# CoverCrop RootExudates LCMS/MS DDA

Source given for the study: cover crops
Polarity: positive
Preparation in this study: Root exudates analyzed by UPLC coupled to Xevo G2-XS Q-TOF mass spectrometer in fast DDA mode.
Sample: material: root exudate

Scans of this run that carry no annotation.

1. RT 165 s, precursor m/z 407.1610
110.072 [385]
110.093 [308]
112.094 [333]
156.077 [397]
158.098 [462]
161.024 [321]
180.069 [423]
182.047 [321]
188.105 [385]
200.042 [897]
211.999 [321]
217.032 [539]
218.017 [385]
226.079 [346]
227.107 [641]
233.076 [333]
237.100 [423]
243.047 [321]
247.120 [423]
260.119 [1000]
261.127 [475]
277.092 [410]
277.158 [359]
287.152 [423]
289.140 [333]
292.937 [513]
292.959 [975]
300.067 [346]
308.161 [500]
318.118 [564]
334.215 [551]
349.117 [423]
363.053 [641]
379.176 [410]
389.093 [410]
390.203 [539]

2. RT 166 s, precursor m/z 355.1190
84.045 [100]
84.051 [65]
90.055 [171]
90.059 [61]
107.048 [81]
107.060 [63]
120.085 [88]
130.055 [109]
130.063 [57]
132.066 [53]
132.085 [85]
137.062 [1000]
138.059 [111]
146.068 [63]
156.062 [210]
156.073 [190]
164.107 [102]
164.868 [59]
173.100 [47]
186.971 [60]
194.056 [50]
196.119 [77]
198.091 [53]
200.066 [46]
202.067 [213]
202.080 [108]
219.105 [70]
228.030 [63]
230.137 [53]
248.084 [59]
253.116 [53]
258.081 [95]
292.121 [96]
294.054 [81]
338.168 [71]
355.121 [81]

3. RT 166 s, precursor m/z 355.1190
84.047 [116]
90.053 [43]
90.059 [94]
96.051 [49]
107.049 [183]
107.055 [43]
112.119 [49]
114.057 [64]
126.062 [55]
128.068 [69]
128.076 [123]
130.050 [283]
130.087 [66]
137.060 [1000]
137.065 [482]
138.064 [40]
143.055 [65]
148.831 [55]
155.118 [51]
156.066 [222]
157.135 [39]
176.075 [39]
181.050 [41]
202.070 [404]
202.082 [233]
219.095 [41]
219.106 [208]
220.102 [45]
242.998 [66]
253.102 [45]
254.130 [76]
266.149 [46]
292.120 [68]
292.132 [110]
296.166 [45]
300.016 [46]

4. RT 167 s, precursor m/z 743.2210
202.021 [39]
247.044 [25]
247.056 [29]
252.042 [33]
289.061 [574]
290.061 [43]
290.106 [26]
307.069 [171]
331.067 [96]
331.083 [38]
347.099 [79]
349.095 [22]
391.092 [1000]
392.086 [35]
392.099 [83]
479.136 [21]
497.157 [21]
567.170 [51]
599.180 [94]
599.200 [28]
600.167 [24]
641.202 [44]
683.205 [135]
683.226 [32]
684.231 [67]

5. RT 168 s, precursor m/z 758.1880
282.992 [35]
288.027 [31]
298.016 [25]
305.025 [171]
305.041 [226]
316.018 [21]
316.039 [26]
318.002 [101]
318.020 [23]
322.040 [143]
323.040 [74]
323.050 [27]
323.994 [67]
324.042 [32]
341.074 [33]
342.000 [46]
346.039 [73]
347.044 [327]
347.069 [21]
348.046 [25]
360.018 [40]
406.056 [1000]
406.072 [222]
407.063 [673]
408.058 [22]
490.082 [26]
555.144 [26]
569.110 [33]
615.176 [35]
671.269 [26]
689.105 [22]
699.187 [219]
700.159 [26]
700.205 [23]
741.261 [26]
758.186 [49]

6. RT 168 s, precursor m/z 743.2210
247.052 [27]
289.062 [350]
289.074 [144]
290.045 [23]
290.063 [71]
307.077 [161]
308.078 [44]
318.063 [25]
331.064 [82]
331.076 [141]
347.094 [25]
347.109 [28]
391.092 [1000]
391.109 [208]
392.097 [156]
431.145 [31]
599.177 [125]
599.199 [38]
641.202 [110]
679.213 [72]
683.179 [24]
683.214 [162]
684.195 [26]
700.355 [22]
700.397 [34]
725.262 [37]

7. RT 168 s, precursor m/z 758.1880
232.001 [23]
258.988 [33]
300.001 [52]
300.996 [25]
304.030 [36]
305.029 [197]
305.045 [48]
316.015 [37]
316.026 [49]
316.042 [37]
317.998 [61]
322.034 [83]
322.051 [35]
323.044 [80]
334.069 [39]
341.998 [57]
346.025 [43]
347.035 [164]
347.051 [164]
360.009 [37]
363.063 [23]
364.082 [29]
405.115 [27]
406.057 [1000]
407.066 [409]
407.079 [160]
407.096 [34]
408.068 [25]
497.664 [46]
574.578 [25]
579.223 [34]
615.145 [58]
699.172 [68]
699.191 [233]
700.181 [99]
758.190 [29]

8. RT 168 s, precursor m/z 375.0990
231.083 [172]
313.127 [1000]
314.130 [102]
315.106 [337]
316.112 [35]
329.085 [24]
357.116 [103]

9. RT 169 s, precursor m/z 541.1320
91.051 [59]
127.034 [59]
127.041 [53]
154.134 [51]
198.978 [51]
202.070 [51]
228.063 [55]
269.978 [51]
273.083 [75]
291.093 [151]
291.104 [59]
292.082 [120]
295.063 [89]
313.055 [67]
341.175 [49]
349.035 [53]
351.116 [49]
352.991 [65]
368.050 [77]
379.101 [1000]
379.129 [89]
380.009 [57]
380.104 [307]
380.127 [61]
405.035 [120]
409.043 [73]
414.164 [49]
421.105 [93]
427.092 [59]
449.156 [77]
477.078 [65]
496.217 [77]
497.072 [94]
498.056 [63]
523.078 [130]
524.093 [87]

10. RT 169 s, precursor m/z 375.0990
132.108 [26]
141.084 [23]
185.042 [52]
231.084 [197]
232.090 [22]
288.089 [23]
313.128 [1000]
314.127 [41]
315.106 [485]
316.106 [20]
329.081 [43]
357.119 [129]
358.114 [23]
358.185 [21]

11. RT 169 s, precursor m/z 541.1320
127.041 [55]
188.023 [59]
198.119 [162]
206.042 [50]
207.108 [61]
211.112 [55]
214.999 [66]
250.118 [81]
273.081 [61]
275.098 [83]
291.089 [118]
296.167 [50]
305.093 [94]
307.125 [55]
309.137 [59]
335.013 [116]
348.134 [131]
353.145 [90]
361.109 [142]
365.147 [66]
365.181 [88]
369.033 [91]
376.160 [50]
379.103 [1000]
380.105 [107]
383.087 [79]
390.208 [72]
393.141 [88]
405.252 [55]
458.024 [53]
461.106 [66]
480.108 [63]
497.062 [81]
497.079 [193]
522.248 [53]
541.140 [239]

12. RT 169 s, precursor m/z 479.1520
113.037 [431]
116.039 [385]
116.070 [646]
138.057 [369]
182.136 [723]
184.042 [707]
202.075 [369]
203.054 [369]
204.075 [492]
220.103 [538]
222.127 [338]
259.111 [369]
269.047 [754]
277.129 [385]
280.171 [431]
289.104 [400]
294.099 [508]
307.107 [707]
324.096 [1000]
336.161 [677]
340.381 [477]
343.109 [385]
355.100 [354]
387.091 [385]
388.971 [369]
403.172 [754]
410.193 [615]
415.254 [661]
421.175 [692]
425.048 [369]
431.167 [569]
432.188 [600]
434.166 [369]
460.122 [462]
462.153 [707]
467.179 [400]

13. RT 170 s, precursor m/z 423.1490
126.063 [500]
130.044 [241]
136.061 [190]
156.067 [336]
164.030 [224]
198.084 [1000]
218.984 [250]
224.051 [207]
225.126 [216]
230.087 [284]
233.078 [216]
246.044 [216]
248.060 [250]
251.184 [629]
257.076 [474]
264.088 [190]
269.092 [457]
277.096 [336]
294.189 [423]
298.086 [546]
298.096 [284]
300.152 [526]
302.177 [224]
306.067 [250]
306.141 [190]
307.222 [207]
319.971 [207]
325.113 [233]
326.124 [198]
326.752 [207]
335.872 [310]
342.125 [207]
355.168 [233]
376.102 [457]
393.247 [698]
405.180 [638]

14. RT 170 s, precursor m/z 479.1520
85.032 [561]
86.058 [386]
116.036 [509]
131.080 [491]
147.118 [1000]
157.077 [474]
163.059 [386]
173.084 [386]
200.942 [667]
204.105 [386]
215.132 [404]
238.150 [404]
244.103 [474]
247.237 [632]
249.087 [404]
264.168 [596]
267.995 [474]
275.099 [404]
285.049 [404]
303.019 [561]
307.128 [544]
310.174 [790]
321.199 [474]
347.095 [456]
350.101 [404]
350.165 [614]
362.079 [421]
363.124 [474]
378.941 [421]
390.166 [421]
418.135 [439]
434.135 [421]
438.046 [526]
443.066 [526]
462.175 [702]
462.207 [439]

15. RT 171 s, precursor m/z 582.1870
110.020 [263]
141.030 [789]
156.076 [358]
184.076 [369]
202.078 [705]
233.120 [547]
270.085 [253]
277.071 [263]
285.707 [295]
293.097 [253]
296.026 [295]
299.135 [274]
302.197 [274]
311.149 [263]
319.101 [261]
341.055 [347]
346.147 [410]
358.161 [316]
372.129 [253]
374.012 [284]
379.132 [326]
392.121 [263]
393.134 [253]
421.050 [516]
421.158 [253]
428.162 [916]
438.166 [516]
452.152 [1000]
475.048 [316]
522.172 [347]
528.187 [558]
541.038 [263]
541.058 [516]
564.245 [284]
566.209 [274]
566.275 [400]

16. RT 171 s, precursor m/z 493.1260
72.080 [52]
152.054 [82]
153.069 [84]
154.056 [52]
156.080 [70]
164.103 [64]
167.053 [84]
169.074 [136]
173.994 [97]
181.139 [54]
183.994 [52]
185.074 [56]
200.128 [136]
201.096 [58]
210.105 [56]
231.015 [72]
249.044 [76]
258.074 [60]
265.135 [52]
299.130 [56]
307.184 [72]
317.114 [52]
320.116 [70]
359.095 [115]
362.152 [58]
377.076 [74]
396.124 [56]
396.198 [56]
403.079 [58]
408.081 [54]
408.146 [68]
432.153 [54]
449.165 [1000]
458.227 [95]
463.957 [58]
475.228 [56]

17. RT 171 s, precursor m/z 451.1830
113.038 [492]
151.060 [431]
155.034 [554]
155.955 [600]
156.063 [523]
157.052 [446]
183.084 [492]
187.014 [970]
194.081 [385]
201.088 [785]
202.073 [1000]
209.057 [446]
217.085 [415]
237.075 [446]
243.035 [446]
244.073 [369]
248.091 [369]
250.108 [369]
251.135 [723]
251.148 [785]
261.103 [385]
261.134 [569]
261.161 [508]
263.106 [708]
269.152 [400]
275.053 [569]
279.179 [369]
284.061 [415]
293.163 [600]
299.041 [585]
305.164 [739]
348.195 [415]
388.021 [385]
393.168 [508]
407.095 [677]
437.179 [631]

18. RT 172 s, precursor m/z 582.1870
60.050 [266]
151.035 [266]
182.084 [223]
200.054 [245]
228.972 [223]
234.975 [500]
241.002 [223]
254.102 [277]
276.961 [266]
277.117 [330]
286.128 [266]
347.144 [521]
350.112 [266]
352.158 [330]
360.135 [266]
365.096 [330]
374.014 [277]
377.131 [223]
390.011 [553]
390.075 [415]
398.135 [298]
424.082 [351]
445.114 [351]
461.148 [223]
489.280 [255]
497.084 [511]
519.204 [298]
520.207 [1000]
522.186 [297]
522.204 [438]
528.222 [308]
538.159 [223]
541.042 [702]
541.063 [255]
566.186 [298]
571.085 [319]

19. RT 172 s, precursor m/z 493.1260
113.062 [154]
115.004 [77]
154.045 [74]
160.070 [74]
176.060 [69]
189.089 [177]
209.099 [80]
211.072 [77]
236.171 [69]
239.123 [69]
240.101 [77]
242.104 [71]
243.058 [69]
243.129 [89]
263.193 [100]
277.198 [146]
280.927 [77]
300.113 [77]
307.154 [77]
308.049 [126]
326.139 [69]
328.067 [69]
344.190 [71]
350.188 [77]
360.107 [97]
377.144 [94]
383.778 [146]
393.255 [83]
407.160 [77]
407.203 [74]
408.134 [103]
411.028 [71]
418.695 [86]
435.958 [114]
449.164 [1000]
483.221 [71]

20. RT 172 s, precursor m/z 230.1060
55.052 [184]
70.028 [148]
73.013 [78]
74.022 [170]
74.027 [187]
81.038 [75]
83.085 [178]
83.093 [128]
84.082 [120]
86.055 [56]
88.035 [126]
88.041 [73]
102.054 [1000]
102.059 [815]
105.031 [56]
105.038 [59]
106.029 [59]
112.079 [496]
112.113 [73]
112.119 [180]
113.058 [81]
113.081 [106]
114.052 [67]
116.035 [178]
119.051 [56]
123.984 [70]
129.073 [67]
130.090 [162]
131.070 [131]
148.060 [67]
150.026 [73]
158.998 [56]
180.108 [56]
184.142 [134]
185.110 [59]
198.084 [81]

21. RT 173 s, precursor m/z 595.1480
112.114 [361]
127.046 [615]
128.050 [253]
136.084 [361]
169.043 [301]
169.128 [289]
170.050 [470]
187.083 [301]
200.068 [265]
213.052 [253]
239.091 [253]
262.061 [265]
264.116 [301]
300.106 [289]
309.159 [253]
331.098 [301]
338.173 [289]
350.008 [265]
379.100 [446]
393.098 [1000]
393.119 [482]
394.111 [277]
395.115 [277]
404.115 [337]
410.107 [277]
413.136 [434]
413.177 [337]
443.121 [482]
448.948 [301]
457.121 [301]
463.145 [277]
490.198 [446]
492.136 [265]
501.082 [663]
563.200 [277]
579.190 [265]

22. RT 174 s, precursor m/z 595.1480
127.044 [619]
204.979 [333]
211.073 [317]
235.136 [317]
243.100 [603]
252.978 [317]
254.075 [317]
259.051 [333]
261.053 [397]
264.110 [444]
278.059 [444]
307.109 [365]
323.176 [1000]
364.070 [698]
381.115 [349]
382.108 [349]
393.101 [762]
394.209 [429]
407.089 [349]
412.134 [682]
422.089 [365]
434.078 [476]
435.129 [333]
446.168 [365]
474.132 [714]
494.025 [762]
499.385 [444]
506.106 [524]
510.725 [381]
546.203 [492]
550.030 [349]
550.229 [619]
567.293 [619]
577.156 [333]
578.199 [1000]
586.239 [825]

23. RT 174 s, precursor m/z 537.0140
104.105 [30]
139.046 [33]
140.065 [164]
140.074 [66]
160.990 [47]
160.999 [30]
168.070 [30]
204.115 [58]
204.980 [1000]
205.983 [54]
205.998 [31]
214.137 [34]
214.145 [43]
226.148 [48]
247.135 [37]
255.057 [33]
273.057 [41]
287.143 [30]
327.159 [36]
330.979 [41]
346.987 [47]
352.997 [96]
365.124 [43]
371.014 [105]
380.889 [31]
390.040 [32]
393.191 [75]
416.014 [30]
425.209 [31]
443.062 [57]
449.251 [52]
474.244 [34]
477.158 [59]
497.025 [37]
519.173 [48]
520.146 [33]

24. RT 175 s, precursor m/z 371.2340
98.100 [76]
100.117 [124]
112.073 [57]
114.093 [1000]
128.072 [78]
143.085 [57]
151.118 [81]
156.073 [61]
156.107 [57]
161.042 [57]
177.138 [57]
178.081 [65]
178.110 [68]
188.094 [65]
190.087 [50]
206.123 [52]
210.089 [158]
210.127 [52]
214.124 [59]
223.152 [105]
227.180 [374]
241.163 [52]
242.991 [52]
244.204 [57]
245.216 [113]
249.105 [65]
249.978 [61]
261.071 [59]
265.026 [54]
268.168 [70]
271.177 [89]
285.185 [59]
289.094 [57]
308.249 [57]
322.238 [65]
327.214 [83]

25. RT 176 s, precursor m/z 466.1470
86.099 [63]
104.108 [111]
121.034 [179]
127.041 [128]
147.078 [60]
151.039 [83]
160.067 [185]
160.077 [1000]
173.091 [70]
175.066 [68]
176.098 [75]
185.047 [88]
186.066 [98]
201.130 [65]
207.081 [60]
224.050 [60]
231.082 [116]
244.149 [65]
266.095 [93]
287.074 [151]
292.069 [70]
293.125 [60]
301.135 [68]
304.125 [65]
305.157 [73]
307.046 [70]
318.050 [70]
319.105 [75]
334.181 [70]
336.120 [75]
354.175 [229]
409.209 [103]
422.219 [211]
423.131 [73]
449.180 [106]
449.205 [108]

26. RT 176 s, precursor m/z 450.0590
108.042 [146]
143.955 [141]
152.048 [161]
154.060 [200]
156.066 [288]
157.026 [190]
157.976 [246]
183.032 [205]
187.095 [273]
187.992 [161]
201.986 [176]
205.019 [181]
210.969 [224]
215.976 [151]
217.022 [190]
218.025 [220]
218.063 [200]
236.977 [263]
252.995 [298]
258.021 [244]
258.053 [171]
262.008 [279]
262.022 [1000]
275.142 [195]
278.152 [166]
285.119 [166]
294.062 [176]
301.041 [298]
304.107 [166]
316.034 [185]
321.145 [224]
338.096 [146]
347.087 [205]
348.134 [185]
363.084 [161]
368.127 [166]

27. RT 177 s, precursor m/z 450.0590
127.046 [313]
128.069 [269]
128.111 [351]
138.953 [291]
141.981 [299]
156.074 [246]
157.962 [209]
168.029 [246]
185.958 [336]
185.967 [291]
186.977 [455]
196.041 [231]
197.960 [457]
201.985 [455]
204.010 [291]
205.024 [231]
215.979 [627]
216.980 [1000]
217.025 [538]
237.120 [254]
243.105 [306]
244.108 [284]
254.038 [306]
287.066 [254]
291.033 [448]
292.166 [328]
294.186 [239]
296.072 [224]
306.044 [321]
307.046 [478]
332.126 [254]
339.146 [373]
385.981 [299]
391.168 [500]
407.186 [507]
433.139 [231]

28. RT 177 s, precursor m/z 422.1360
128.043 [138]
133.065 [92]
136.076 [85]
140.069 [110]
147.086 [99]
151.038 [106]
156.063 [293]
156.071 [193]
188.078 [96]
198.075 [89]
203.080 [149]
210.045 [103]
211.107 [89]
213.046 [103]
221.108 [149]
223.116 [92]
228.096 [85]
228.123 [96]
231.037 [92]
233.101 [89]
248.090 [85]
253.092 [273]
266.106 [117]
277.119 [195]
279.135 [197]
288.083 [113]
292.181 [191]
300.074 [135]
303.150 [149]
356.214 [96]
358.163 [147]
360.160 [142]
393.256 [1000]
405.229 [223]
414.712 [96]
417.994 [117]

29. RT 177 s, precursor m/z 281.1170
67.059 [156]
84.043 [180]
88.040 [211]
94.065 [164]
94.071 [273]
97.041 [180]
109.084 [164]
121.064 [156]
124.002 [391]
129.067 [156]
129.095 [398]
134.103 [156]
137.066 [219]
139.089 [156]
147.091 [1000]
150.096 [242]
152.051 [398]
155.034 [258]
155.050 [383]
155.083 [195]
174.124 [227]
175.080 [188]
179.048 [180]
181.000 [258]
191.114 [156]
194.065 [156]
199.063 [157]
199.074 [188]
217.054 [156]
220.060 [172]
236.135 [172]
236.169 [156]
249.093 [273]
254.095 [195]
263.137 [188]
264.198 [164]

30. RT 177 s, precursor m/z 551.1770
81.026 [526]
82.070 [491]
104.072 [424]
120.079 [526]
167.036 [390]
182.031 [729]
237.127 [983]
243.058 [356]
254.100 [390]
255.062 [356]
256.149 [407]
274.990 [339]
275.073 [509]
279.128 [339]
279.138 [390]
279.983 [441]
298.142 [373]
316.033 [356]
318.080 [780]
323.145 [424]
335.085 [407]
370.063 [390]
378.059 [356]
402.150 [390]
407.175 [497]
410.213 [407]
415.199 [373]
419.149 [542]
439.815 [407]
441.165 [881]
449.151 [780]
489.190 [1000]
510.183 [373]
515.232 [441]
533.127 [441]
534.176 [356]

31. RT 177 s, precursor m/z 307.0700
69.033 [133]
69.038 [187]
81.033 [254]
82.044 [63]
85.025 [78]
85.030 [329]
85.037 [96]
97.028 [356]
97.035 [74]
99.045 [172]
100.045 [110]
103.039 [176]
103.046 [116]
109.029 [241]
109.035 [106]
127.040 [1000]
133.079 [126]
137.043 [79]
138.093 [58]
146.060 [487]
146.067 [226]
152.072 [65]
154.124 [107]
158.069 [70]
159.039 [103]
178.084 [100]
190.026 [103]
190.098 [65]
193.097 [77]
207.109 [135]
222.114 [77]
233.096 [79]
261.054 [70]
261.093 [140]
266.072 [77]
290.036 [70]

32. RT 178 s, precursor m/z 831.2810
257.114 [26]
333.086 [434]
334.095 [66]
375.085 [29]
375.112 [157]
376.108 [38]
435.117 [1000]
436.121 [99]
436.144 [32]
677.626 [20]
831.271 [39]

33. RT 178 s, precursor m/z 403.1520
85.033 [54]
86.106 [59]
101.064 [39]
132.072 [42]
132.086 [40]
149.068 [61]
158.050 [40]
158.122 [59]
169.077 [82]
202.074 [44]
207.078 [39]
211.076 [61]
239.134 [47]
241.078 [67]
242.147 [73]
253.108 [40]
259.136 [126]
259.151 [157]
260.136 [47]
265.066 [51]
269.123 [65]
286.028 [47]
289.121 [56]
292.119 [51]
295.076 [78]
301.148 [80]
302.154 [44]
314.082 [40]
341.180 [1000]
341.191 [293]
342.182 [308]
343.159 [327]
343.171 [90]
374.177 [45]
386.164 [40]
403.158 [164]

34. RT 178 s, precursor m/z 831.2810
190.113 [28]
201.013 [33]
219.102 [30]
307.040 [31]
312.067 [45]
333.070 [27]
333.090 [551]
334.082 [30]
369.039 [36]
375.088 [30]
387.179 [27]
420.132 [28]
434.219 [42]
435.055 [37]
435.110 [860]
435.126 [1000]
436.124 [130]
436.174 [74]
437.136 [37]
437.371 [31]
454.084 [30]
490.182 [30]
497.070 [33]
511.108 [36]
526.027 [30]
558.052 [109]
597.149 [36]
614.249 [45]
635.002 [52]
705.173 [28]
723.562 [39]
733.155 [28]
739.022 [28]
773.152 [28]
795.346 [33]
831.278 [71]

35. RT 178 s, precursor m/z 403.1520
126.068 [82]
127.043 [130]
134.068 [82]
143.105 [89]
145.024 [93]
155.068 [185]
171.093 [100]
194.097 [285]
207.115 [82]
208.153 [86]
211.079 [134]
211.152 [137]
212.075 [209]
231.040 [100]
245.138 [106]
246.152 [82]
256.177 [113]
258.143 [82]
259.136 [428]
259.151 [347]
260.116 [168]
260.993 [82]
264.140 [96]
269.044 [110]
272.144 [120]
276.123 [196]
287.162 [96]
302.191 [154]
319.178 [110]
326.084 [89]
341.178 [1000]
342.196 [244]
343.156 [381]
344.124 [110]
363.118 [134]
385.166 [137]

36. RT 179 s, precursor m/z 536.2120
81.034 [39]
140.044 [38]
140.067 [1000]
148.059 [64]
149.027 [39]
187.070 [72]
187.122 [67]
202.072 [39]
212.081 [43]
216.120 [62]
230.990 [64]
254.135 [44]
263.177 [39]
286.022 [38]
286.116 [79]
289.167 [39]
319.096 [44]
332.093 [61]
343.224 [51]
365.146 [46]
365.249 [38]
373.167 [41]
375.177 [38]
380.143 [74]
383.040 [41]
396.150 [46]
403.162 [46]
413.018 [152]
418.161 [77]
419.158 [75]
439.165 [84]
462.113 [118]
465.254 [43]
475.220 [67]
506.223 [64]
536.211 [89]

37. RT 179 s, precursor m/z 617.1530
86.092 [127]
104.107 [73]
122.082 [127]
134.060 [59]
145.059 [73]
230.123 [59]
244.167 [59]
245.070 [65]
266.044 [62]
285.093 [79]
291.038 [158]
300.179 [104]
323.111 [87]
333.083 [65]
343.016 [76]
349.109 [59]
361.919 [169]
368.090 [59]
416.197 [62]
424.145 [68]
438.098 [116]
446.027 [68]
457.140 [65]
491.137 [1000]
491.172 [120]
492.137 [66]
492.153 [199]
525.248 [70]
529.192 [127]
531.104 [68]
535.237 [209]
544.172 [68]
576.266 [276]
577.024 [85]
578.108 [82]
599.169 [110]

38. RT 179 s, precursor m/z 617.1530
96.046 [86]
100.040 [57]
113.033 [52]
174.108 [69]
222.045 [84]
240.090 [62]
250.014 [52]
254.189 [52]
263.158 [74]
273.078 [50]
303.054 [69]
313.002 [103]
337.114 [117]
343.163 [57]
347.088 [52]
349.079 [50]
352.040 [88]
386.075 [52]
399.161 [60]
404.162 [62]
418.092 [57]
440.083 [72]
455.117 [141]
488.160 [60]
489.178 [62]
491.137 [1000]
491.165 [53]
492.146 [165]
492.292 [52]
500.157 [91]
514.783 [60]
517.140 [60]
563.271 [57]
583.062 [57]
599.287 [169]
601.156 [50]

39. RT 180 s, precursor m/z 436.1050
104.108 [989]
112.067 [295]
118.087 [375]
122.071 [534]
129.044 [307]
146.986 [432]
173.063 [295]
174.152 [489]
191.116 [330]
193.105 [382]
193.129 [341]
194.027 [284]
194.089 [375]
197.017 [420]
197.081 [1000]
203.081 [284]
207.052 [284]
215.041 [375]
227.138 [375]
240.106 [273]
240.160 [386]
259.083 [558]
261.092 [295]
266.194 [273]
286.136 [568]
286.163 [261]
294.989 [443]
333.161 [511]
333.225 [352]
348.157 [295]
354.161 [273]
375.161 [375]
377.097 [898]
395.132 [466]
396.167 [273]
407.101 [330]

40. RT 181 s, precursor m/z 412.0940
108.085 [31]
115.084 [27]
127.073 [26]
139.129 [162]
152.074 [54]
170.084 [31]
177.123 [29]
184.066 [46]
189.066 [35]
192.020 [70]
194.086 [83]
202.069 [26]
208.033 [26]
208.060 [1000]
208.071 [185]
209.060 [52]
222.111 [39]
227.053 [94]
231.013 [26]
234.158 [32]
234.177 [41]
240.987 [52]
245.077 [40]
256.128 [31]
269.034 [43]
281.097 [36]
294.306 [27]
296.093 [36]
304.667 [30]
308.003 [33]
309.175 [84]
309.184 [27]
321.119 [29]
333.198 [37]
347.021 [43]
358.157 [27]
